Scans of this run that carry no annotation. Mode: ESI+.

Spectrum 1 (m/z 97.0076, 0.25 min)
    60.986: 3
    78.997: 100
    97.008: 11

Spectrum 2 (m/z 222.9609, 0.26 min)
    120.024: 22
    194.966: 5
    204.950: 78
    222.961: 100

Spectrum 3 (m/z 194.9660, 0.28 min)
    120.024: 42
    176.956: 70
    194.966: 100

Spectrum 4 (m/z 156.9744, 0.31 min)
    120.024: 49
    138.964: 100
    156.974: 86

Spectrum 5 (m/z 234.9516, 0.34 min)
    120.024: 100
    138.034: 3
    179.107: 6
    206.917: 3
    216.941: 39
    217.195: 2
    234.952: 50

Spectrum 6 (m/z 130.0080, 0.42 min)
    78.997: 6
    86.018: 23
    88.981: 5
    120.024: 100

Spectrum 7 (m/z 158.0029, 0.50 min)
    78.997: 3
    106.992: 100
    114.091: 4
    116.976: 83
    120.024: 77
    138.034: 3
    139.963: 7
    140.107: 11

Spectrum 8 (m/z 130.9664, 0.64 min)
    86.018: 7
    112.956: 36
    120.024: 100
    130.967: 19

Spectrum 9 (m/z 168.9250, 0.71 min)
    120.024: 100
    138.034: 3
    150.914: 3
    168.925: 22

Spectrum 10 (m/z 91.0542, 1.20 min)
    51.948: 29
    53.893: 27
    54.913: 28
    55.990: 25
    57.086: 39
    60.915: 32
    64.058: 30
    69.046: 32
    72.937: 100
    73.052: 30
    77.960: 30
    78.999: 44
    86.068: 38
    88.076: 31

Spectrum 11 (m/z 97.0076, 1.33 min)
    60.986: 3
    78.997: 100
    97.008: 11

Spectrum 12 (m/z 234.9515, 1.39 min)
    120.024: 20
    179.107: 20
    193.917: 5
    211.927: 3
    216.928: 37
    216.941: 77
    217.195: 4
    234.952: 100

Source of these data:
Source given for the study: environmental samples
Mass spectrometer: LTQ Orbitrap Velos Pro
Study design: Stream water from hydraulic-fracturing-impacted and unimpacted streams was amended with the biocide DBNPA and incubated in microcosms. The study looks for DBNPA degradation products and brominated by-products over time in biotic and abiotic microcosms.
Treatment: DBNPA biocide
Time: day 14
Health: hydraulic fracturing unimpacted
Setting: East Elk stream
Material: stream water
Microcosm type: biotic
Dataset: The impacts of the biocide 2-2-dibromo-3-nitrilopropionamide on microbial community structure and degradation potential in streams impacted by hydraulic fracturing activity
